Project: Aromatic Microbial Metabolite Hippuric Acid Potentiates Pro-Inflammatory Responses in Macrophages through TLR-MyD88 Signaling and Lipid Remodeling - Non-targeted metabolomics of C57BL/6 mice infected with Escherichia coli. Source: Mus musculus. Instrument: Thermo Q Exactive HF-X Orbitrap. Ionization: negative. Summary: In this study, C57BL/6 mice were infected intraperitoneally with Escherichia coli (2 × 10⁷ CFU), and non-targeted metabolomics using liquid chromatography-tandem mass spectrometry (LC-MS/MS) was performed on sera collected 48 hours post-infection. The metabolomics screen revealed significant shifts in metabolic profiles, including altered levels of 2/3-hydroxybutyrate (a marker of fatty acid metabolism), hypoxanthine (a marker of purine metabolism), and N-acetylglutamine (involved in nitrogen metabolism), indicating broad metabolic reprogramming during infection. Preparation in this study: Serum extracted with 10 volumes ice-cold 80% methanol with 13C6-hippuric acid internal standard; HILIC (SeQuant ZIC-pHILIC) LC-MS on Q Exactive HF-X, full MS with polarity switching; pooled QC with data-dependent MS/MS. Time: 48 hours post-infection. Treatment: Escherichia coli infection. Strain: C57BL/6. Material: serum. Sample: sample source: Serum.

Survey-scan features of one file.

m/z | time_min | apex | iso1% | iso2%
171.1391 | 19.87 | 1.2e6 | - | -
174.9568 | 19.87 | 1.1e6 | - | -
121.0295 | 19.89 | 2.0e6 | - | -
87.0452 | 19.89 | 1.3e6 | - | -
117.9287 | 19.89 | 8.3e5 | - | -
73.0295 | 19.89 | 7.1e5 | - | -
93.0346 | 19.91 | 4.3e6 | - | -
101.0608 | 19.93 | 1.6e6 | - | -
172.9580 | 19.93 | 1.3e6 | - | -
143.9156 | 19.95 | 5.2e5 | - | -
117.9287 | 19.97 | 7.3e5 | - | -
105.9359 | 19.99 | 2.9e5 | - | -
138.0197 | 20.00 | 3.0e6 | - | -
112.9856 | 20.00 | 1.2e6 | - | -
166.0544 | 20.02 | 2.6e6 | - | -
75.0088 | 20.02 | 1.2e6 | - | -
73.0295 | 20.04 | 7.7e5 | - | -
89.0245 | 20.04 | 7.3e5 | - | -
84.0091 | 20.08 | 1.6e6 | - | -
112.9856 | 20.10 | 1.2e6 | - | -
163.1129 | 20.16 | 8.0e5 | - | -
76.9701 | 20.20 | 4.7e5 | - | -
91.0221 | 20.22 | 2.7e6 | - | -
75.0088 | 20.22 | 1.2e6 | - | -
129.0921 | 20.22 | 9.9e5 | - | -
87.0452 | 20.24 | 1.2e6 | - | -
128.0353 | 20.26 | 5.2e5 | - | -
121.0295 | 20.27 | 1.9e6 | - | -
129.0921 | 20.33 | 9.8e5 | - | -
112.9856 | 20.37 | 1.5e6 | - | -
85.9996 | 20.41 | 4.9e5 | - | -
100.9856 | 20.41 | 4.4e5 | - | -
91.0221 | 20.43 | 2.6e6 | - | -
76.9700 | 20.43 | 4.4e5 | - | -
143.1077 | 20.45 | 2.5e6 | - | -
121.0294 | 20.45 | 1.8e6 | - | -
129.0921 | 20.45 | 1.0e6 | - | -
84.0091 | 20.54 | 1.7e6 | - | -
75.0087 | 20.54 | 1.3e6 | - | -
76.9701 | 20.54 | 4.4e5 | - | -
138.0197 | 20.58 | 3.0e6 | - | -
121.0295 | 20.58 | 2.0e6 | - | -
101.0608 | 20.58 | 1.6e6 | - | -
89.0244 | 20.58 | 7.5e5 | - | -
85.0295 | 20.58 | 3.2e5 | - | -
112.9856 | 20.60 | 1.8e6 | - | -
128.0353 | 20.60 | 5.4e5 | - | -
152.0353 | 20.60 | 3.7e5 | - | -
138.0196 | 20.66 | 3.2e6 | - | -
172.9579 | 20.66 | 7.0e5 | - | -
91.0221 | 20.72 | 2.5e6 | - | -
115.0764 | 20.72 | 2.0e6 | - | -
75.0087 | 20.72 | 1.5e6 | - | -
73.0295 | 20.74 | 7.9e5 | - | -
89.0244 | 20.76 | 7.5e5 | - | -
85.0295 | 20.78 | 3.9e5 | - | -
116.9285 | 20.80 | 2.8e6 | - | -
163.1129 | 20.80 | 8.6e5 | - | -
112.9856 | 20.85 | 2.0e6 | - | -
163.1129 | 20.87 | 8.4e5 | - | -
76.9701 | 20.87 | 4.7e5 | - | -
138.0197 | 20.91 | 2.9e6 | - | -
91.0221 | 20.91 | 2.6e6 | - | -
75.0088 | 20.91 | 1.5e6 | - | -
128.0353 | 20.95 | 5.3e5 | - | -
157.1234 | 20.97 | 2.5e6 | - | -
115.0764 | 20.97 | 2.1e6 | - | -
171.1391 | 20.97 | 1.5e6 | - | -
89.0245 | 20.97 | 7.7e5 | - | -
138.0196 | 20.99 | 2.9e6 | - | -
143.1077 | 20.99 | 2.5e6 | - | -
121.0295 | 20.99 | 2.1e6 | - | -
112.9856 | 20.99 | 2.1e6 | - | -
101.0608 | 20.99 | 1.7e6 | - | -
73.0295 | 20.99 | 7.6e5 | - | -
116.9285 | 21.01 | 2.1e6 | - | -
87.0452 | 21.03 | 1.4e6 | - | -
138.0196 | 21.05 | 2.8e6 | - | -
227.2019 | 21.05 | 1.3e6 | - | -
166.0543 | 21.08 | 2.6e6 | - | -
237.1247 | 21.08 | 2.4e6 | - | -
89.0244 | 21.10 | 7.5e5 | - | -
76.9700 | 21.10 | 4.5e5 | - | -
96.9697 | 21.16 | 8.1e5 | - | -
73.0295 | 21.16 | 7.8e5 | 5 | -
143.1077 | 21.18 | 2.6e6 | - | -
129.0921 | 21.18 | 9.7e5 | - | -
112.9856 | 21.20 | 2.2e6 | - | -
163.1128 | 21.20 | 9.4e5 | - | -
138.0196 | 21.22 | 3.1e6 | - | -
115.0764 | 21.22 | 2.1e6 | - | -
121.0294 | 21.24 | 2.1e6 | - | -
73.0295 | 21.24 | 8.4e5 | - | -
154.0873 | 21.32 | 4.2e5 | - | -
157.1234 | 21.33 | 2.7e6 | - | -
143.1077 | 21.33 | 2.7e6 | - | -
75.0087 | 21.33 | 1.6e6 | - | -
91.0221 | 21.35 | 2.7e6 | - | -
84.0091 | 21.35 | 1.6e6 | - | -
73.0295 | 21.39 | 8.1e5 | - | -
76.9700 | 21.41 | 5.0e5 | - | -
166.0543 | 21.43 | 2.9e6 | - | -
112.9856 | 21.43 | 2.5e6 | - | -
121.0294 | 21.43 | 2.1e6 | - | -
91.0221 | 21.45 | 2.5e6 | - | -
163.1129 | 21.45 | 9.5e5 | - | -
172.9579 | 21.45 | 6.0e5 | - | -
169.0982 | 21.45 | 5.1e5 | - | -
115.0764 | 21.49 | 2.2e6 | - | -
112.9856 | 21.55 | 2.4e6 | - | -
73.0295 | 21.58 | 8.5e5 | - | -
128.0353 | 21.58 | 4.6e5 | - | -
169.0982 | 21.60 | 5.2e5 | - | -
213.0154 | 21.60 | 3.3e5 | - | -
121.0294 | 21.66 | 2.2e6 | - | -
75.0087 | 21.66 | 1.8e6 | - | -
89.0244 | 21.68 | 8.7e5 | - | -
129.0921 | 21.70 | 1.1e6 | - | -
85.0295 | 21.70 | 6.5e5 | - | -
154.0874 | 21.70 | 4.9e5 | - | -
171.1391 | 21.72 | 1.6e6 | - | -
163.1129 | 21.72 | 9.2e5 | - | -
96.9697 | 21.72 | 8.5e5 | - | -
128.0353 | 21.72 | 5.0e5 | - | -
196.0252 | 21.72 | 2.9e5 | - | -
112.9856 | 21.74 | 2.4e6 | - | -
101.0608 | 21.76 | 1.7e6 | - | -
76.9700 | 21.76 | 4.7e5 | - | -
121.0295 | 21.78 | 2.2e6 | - | -
172.9579 | 21.78 | 6.1e5 | - | -
75.0087 | 21.80 | 1.9e6 | - | -
166.0543 | 21.82 | 3.1e6 | - | -
143.1077 | 21.85 | 2.8e6 | - | -
89.0244 | 21.85 | 9.0e5 | - | -
128.0353 | 21.87 | 5.1e5 | 6 | -
121.0295 | 21.91 | 2.1e6 | - | -
138.0196 | 21.93 | 3.0e6 | - | -
172.9579 | 21.95 | 6.9e5 | - | -
213.0155 | 21.97 | 3.3e5 | - | -
116.9285 | 21.99 | 8.3e5 | - | -
169.0983 | 22.03 | 6.5e5 | - | -
166.0543 | 22.05 | 3.6e6 | - | -
91.0221 | 22.05 | 2.6e6 | - | -
112.9856 | 22.05 | 2.3e6 | - | -
73.0295 | 22.05 | 9.3e5 | - | -
138.0197 | 22.07 | 3.0e6 | - | -
85.0295 | 22.07 | 6.0e5 | - | -
172.9579 | 22.16 | 6.8e5 | - | -
75.0087 | 22.22 | 1.9e6 | - | -
163.1129 | 22.22 | 8.4e5 | - | -
157.1234 | 22.24 | 2.6e6 | - | -
112.9856 | 22.24 | 2.4e6 | - | -
115.0764 | 22.24 | 2.2e6 | - | -
138.0196 | 22.31 | 3.0e6 | - | -
166.0543 | 22.37 | 3.7e6 | - | -
91.0221 | 22.37 | 2.6e6 | - | -
112.9856 | 22.37 | 2.3e6 | - | -
172.9579 | 22.37 | 7.3e5 | - | -
154.0873 | 22.37 | 4.3e5 | - | -
121.0295 | 22.39 | 2.1e6 | - | -
73.0295 | 22.41 | 9.9e5 | - | -
89.0244 | 22.43 | 9.4e5 | - | -
121.0294 | 22.47 | 2.1e6 | - | -
163.1129 | 22.47 | 8.1e5 | - | -
91.0221 | 22.53 | 2.4e6 | - | -
115.0764 | 22.53 | 2.2e6 | - | -
121.0295 | 22.53 | 2.2e6 | - | -
73.0295 | 22.55 | 9.0e5 | 4 | -
172.9579 | 22.55 | 6.4e5 | - | -
101.0608 | 22.56 | 1.7e6 | - | -
112.9856 | 22.58 | 2.4e6 | - | -
213.0154 | 22.58 | 3.4e5 | - | -
76.9700 | 22.60 | 4.6e5 | - | -
166.0543 | 22.62 | 3.9e6 | - | -
112.9856 | 22.66 | 2.4e6 | - | -
163.1129 | 22.66 | 8.7e5 | - | -
116.9285 | 22.66 | 7.2e5 | - | -
138.0196 | 22.70 | 3.0e6 | - | -
91.0221 | 22.70 | 2.5e6 | - | -
121.0295 | 22.72 | 2.2e6 | - | -
171.1391 | 22.72 | 1.6e6 | - | -
166.0543 | 22.78 | 4.1e6 | - | -
112.9856 | 22.78 | 2.5e6 | - | -
91.0221 | 22.78 | 2.3e6 | - | -
129.0921 | 22.78 | 1.1e6 | - | -
128.0353 | 22.78 | 4.6e5 | - | -
138.0197 | 22.83 | 2.9e6 | - | -
75.0088 | 22.87 | 1.7e6 | - | -
89.0244 | 22.87 | 9.6e5 | - | -
199.1704 | 22.87 | 8.5e5 | - | -
116.9285 | 22.91 | 6.5e5 | - | -
163.1129 | 22.93 | 8.7e5 | - | -
157.1234 | 22.95 | 2.6e6 | - | -
91.0221 | 22.95 | 2.5e6 | - | -
121.0295 | 22.95 | 2.1e6 | - | -
85.0295 | 22.95 | 6.9e5 | - | -
112.9856 | 22.97 | 2.5e6 | - | -
172.9579 | 23.04 | 5.8e5 | - | -
112.9856 | 23.08 | 2.5e6 | - | -
73.0295 | 23.10 | 9.5e5 | - | -
89.0245 | 23.10 | 9.4e5 | - | -
76.9701 | 23.10 | 4.8e5 | - | -
163.1129 | 23.12 | 8.6e5 | - | -
121.0295 | 23.14 | 2.2e6 | - | -
101.0608 | 23.14 | 1.7e6 | - | -
116.9285 | 23.14 | 6.7e5 | - | -
135.9709 | 23.14 | 4.8e5 | - | -
75.0088 | 23.20 | 1.8e6 | - | -
154.0874 | 23.20 | 4.7e5 | - | -
138.0197 | 23.22 | 3.1e6 | - | -
91.0221 | 23.22 | 2.5e6 | - | -
115.0764 | 23.22 | 2.2e6 | - | -
116.9285 | 23.22 | 5.8e5 | - | -
116.9285 | 23.27 | 6.1e5 | - | -
76.9700 | 23.27 | 4.8e5 | - | -
163.1129 | 23.29 | 8.7e5 | - | -
85.0295 | 23.29 | 6.5e5 | - | -
213.0154 | 23.31 | 3.6e5 | - | -
91.0221 | 23.33 | 2.4e6 | - | -
121.0295 | 23.33 | 2.1e6 | - | -
115.0764 | 23.33 | 2.1e6 | - | -
85.0295 | 23.35 | 6.7e5 | - | -
112.9856 | 23.41 | 2.4e6 | - | -
154.0873 | 23.41 | 4.6e5 | - | -
157.1234 | 23.43 | 2.6e6 | - | -
121.0294 | 23.43 | 2.1e6 | - | -
115.0764 | 23.45 | 2.1e6 | - | -
75.0087 | 23.47 | 1.8e6 | - | -
91.0221 | 23.51 | 2.6e6 | - | -
143.1077 | 23.51 | 2.6e6 | - | -
73.0295 | 23.51 | 1.0e6 | - | -
138.0196 | 23.56 | 3.3e6 | - | -
73.0295 | 23.56 | 1.0e6 | - | -
163.1129 | 23.56 | 8.7e5 | - | -
76.9700 | 23.60 | 4.7e5 | - | -
121.0294 | 23.62 | 2.2e6 | - | -
73.0295 | 23.66 | 1.0e6 | - | -
219.1755 | 23.70 | 3.9e6 | - | -
112.9856 | 23.70 | 2.4e6 | - | -
87.0451 | 23.70 | 1.8e6 | - | -
154.0873 | 23.70 | 4.7e5 | - | -
213.0154 | 23.72 | 4.0e5 | - | -
152.0353 | 23.72 | 3.9e5 | - | -
95.9801 | 23.75 | 4.2e5 | - | -
157.1234 | 23.77 | 2.5e6 | - | -
116.9285 | 23.77 | 5.5e5 | - | -
138.0196 | 23.79 | 3.4e6 | - | -
143.1077 | 23.81 | 2.6e6 | - | -
112.9856 | 23.81 | 2.5e6 | - | -
75.0087 | 23.81 | 1.9e6 | - | -
227.2018 | 23.83 | 1.6e6 | - | -
76.9700 | 23.83 | 4.9e5 | - | -
89.0244 | 23.87 | 1.0e6 | - | -
112.9856 | 23.95 | 2.6e6 | - | -
115.0764 | 23.95 | 2.2e6 | - | -
101.0608 | 23.95 | 1.9e6 | - | -
129.0921 | 23.95 | 9.9e5 | - | -
116.9285 | 23.98 | 5.9e5 | - | -
219.1756 | 24.00 | 3.8e6 | - | -
101.0608 | 24.00 | 1.8e6 | - | -
73.0295 | 24.00 | 1.1e6 | - | -
112.9856 | 24.06 | 2.5e6 | - | -
91.0221 | 24.10 | 2.8e6 | - | -
115.0764 | 24.10 | 2.3e6 | - | -
129.0921 | 24.10 | 1.1e6 | - | -
163.1129 | 24.10 | 9.5e5 | - | -
170.9969 | 24.14 | 6.4e5 | - | -
73.0295 | 24.18 | 1.2e6 | - | -
138.0197 | 24.20 | 3.5e6 | - | -
112.9856 | 24.20 | 2.7e6 | - | -
121.0295 | 24.20 | 2.2e6 | - | -
91.0221 | 24.21 | 2.8e6 | - | -
143.1077 | 24.21 | 2.6e6 | - | -
157.1234 | 24.21 | 2.6e6 | - | -
101.0608 | 24.21 | 1.9e6 | - | -
169.0983 | 24.21 | 9.3e5 | - | -
154.0874 | 24.21 | 5.0e5 | - | -
76.9701 | 24.23 | 5.0e5 | - | -
73.0295 | 24.25 | 1.1e6 | - | -
89.0245 | 24.27 | 9.5e5 | - | -
163.1129 | 24.27 | 8.4e5 | - | -
84.0091 | 24.31 | 1.5e6 | - | -
121.0295 | 24.33 | 2.2e6 | - | -
101.0608 | 24.33 | 1.9e6 | - | -
143.1077 | 24.37 | 2.6e6 | - | -
112.9856 | 24.39 | 2.7e6 | - | -
75.0088 | 24.39 | 1.9e6 | - | -
87.0452 | 24.39 | 1.8e6 | - | -
89.0245 | 24.39 | 9.6e5 | - | -
73.0295 | 24.41 | 1.2e6 | - | -
219.1756 | 24.43 | 3.7e6 | - | -
157.1234 | 24.43 | 2.6e6 | - | -
115.0764 | 24.43 | 2.3e6 | - | -
163.1129 | 24.43 | 9.4e5 | - | -
138.0197 | 24.44 | 3.6e6 | - | -
91.0221 | 24.44 | 3.0e6 | - | -
121.0295 | 24.46 | 2.2e6 | - | -
89.0244 | 24.50 | 9.7e5 | - | -
85.0295 | 24.50 | 7.0e5 | - | -
101.0608 | 24.52 | 1.9e6 | - | -
96.9697 | 24.52 | 7.0e5 | - | -
95.9802 | 24.52 | 4.8e5 | - | -
84.0091 | 24.54 | 1.6e6 | - | -
112.9856 | 24.62 | 2.6e6 | - | -
121.0295 | 24.62 | 2.3e6 | - | -
73.0295 | 24.62 | 1.2e6 | - | -
112.9856 | 24.65 | 2.7e6 | - | -
85.9996 | 24.67 | 3.3e5 | - | -
143.1077 | 24.69 | 2.7e6 | - | -
227.2018 | 24.69 | 1.6e6 | - | -
76.9701 | 24.69 | 5.3e5 | - | -
213.0155 | 24.71 | 3.7e5 | - | -
75.0088 | 24.77 | 2.0e6 | - | -
163.1129 | 24.77 | 9.3e5 | - | -
91.0221 | 24.81 | 3.0e6 | - | -
143.1077 | 24.83 | 2.7e6 | - | -
112.9856 | 24.83 | 2.6e6 | - | -
115.0764 | 24.83 | 2.4e6 | - | -
101.0608 | 24.83 | 2.0e6 | - | -
138.0197 | 24.85 | 3.5e6 | - | -
121.0295 | 24.85 | 2.3e6 | - | -
163.1129 | 24.85 | 9.3e5 | - | -
96.9774 | 24.85 | 3.2e5 | - | -
91.0221 | 24.87 | 3.0e6 | - | -
143.1078 | 24.90 | 2.5e6 | - | -
101.0608 | 24.90 | 2.0e6 | - | -
171.1392 | 24.90 | 1.5e6 | - | -
89.0245 | 24.90 | 9.7e5 | - | -
213.0155 | 24.90 | 3.9e5 | - | -
85.0295 | 24.92 | 6.8e5 | - | -
93.0014 | 24.92 | 3.8e5 | - | -
73.0295 | 24.98 | 1.1e6 | - | -
163.1129 | 24.98 | 9.0e5 | - | -
172.9579 | 24.98 | 6.7e5 | - | -
91.0221 | 25.00 | 3.1e6 | - | -
115.0764 | 25.00 | 2.4e6 | - | -
75.0088 | 25.00 | 1.9e6 | - | -
112.9856 | 25.08 | 2.9e6 | - | -
121.0295 | 25.08 | 2.3e6 | - | -
213.0154 | 25.09 | 3.6e5 | - | -
95.9801 | 25.13 | 4.4e5 | - | -
112.9856 | 25.15 | 2.9e6 | - | -
75.0087 | 25.15 | 1.9e6 | - | -
84.0091 | 25.15 | 1.6e6 | - | -
171.1391 | 25.15 | 1.6e6 | - | -
115.0764 | 25.17 | 2.4e6 | - | -
121.0294 | 25.17 | 2.3e6 | - | -
101.0608 | 25.17 | 2.0e6 | - | -
170.9969 | 25.23 | 8.1e5 | - | -
115.0764 | 25.34 | 2.4e6 | - | -
129.0921 | 25.34 | 1.0e6 | - | -
170.9969 | 25.34 | 7.6e5 | - | -
95.9801 | 25.34 | 4.6e5 | - | -
138.0196 | 25.36 | 3.5e6 | - | -
87.0451 | 25.36 | 1.9e6 | - | -
163.1129 | 25.36 | 9.4e5 | - | -
76.9700 | 25.36 | 5.7e5 | - | -
75.0087 | 25.38 | 1.9e6 | - | -
95.9801 | 25.38 | 4.8e5 | - | -
143.1077 | 25.40 | 2.7e6 | - | -
154.0873 | 25.42 | 5.2e5 | - | -
96.9774 | 25.42 | 3.1e5 | - | -
163.1128 | 25.44 | 8.9e5 | - | -
112.9856 | 25.48 | 2.7e6 | - | -
129.0920 | 25.50 | 1.1e6 | - | -
172.9578 | 25.50 | 5.7e5 | - | -
91.0221 | 25.52 | 3.1e6 | - | -
163.1128 | 25.55 | 8.8e5 | - | -
143.1077 | 25.59 | 2.8e6 | - | -
121.0294 | 25.59 | 2.1e6 | - | -
163.1128 | 25.61 | 9.1e5 | - | -
115.0764 | 25.63 | 2.3e6 | - | -
157.1233 | 25.71 | 2.3e6 | - | -
129.0920 | 25.71 | 1.0e6 | - | -
170.9969 | 25.71 | 8.1e5 | - | -
76.9700 | 25.71 | 5.7e5 | - | -
115.0764 | 25.73 | 2.3e6 | - | -
121.0294 | 25.73 | 2.1e6 | - | -
171.1390 | 25.73 | 1.5e6 | - | -
163.1128 | 25.75 | 8.4e5 | - | -
129.0920 | 25.76 | 1.1e6 | - | -
91.0221 | 25.78 | 3.1e6 | - | -
112.9856 | 25.78 | 2.8e6 | - | -
143.1077 | 25.78 | 2.7e6 | - | -
96.9697 | 25.78 | 7.2e5 | - | -
96.9774 | 25.78 | 3.2e5 | - | -
157.1233 | 25.80 | 2.4e6 | - | -
112.9856 | 25.82 | 2.6e6 | - | -
163.1128 | 25.84 | 8.3e5 | - | -
75.0087 | 25.88 | 1.9e6 | - | -
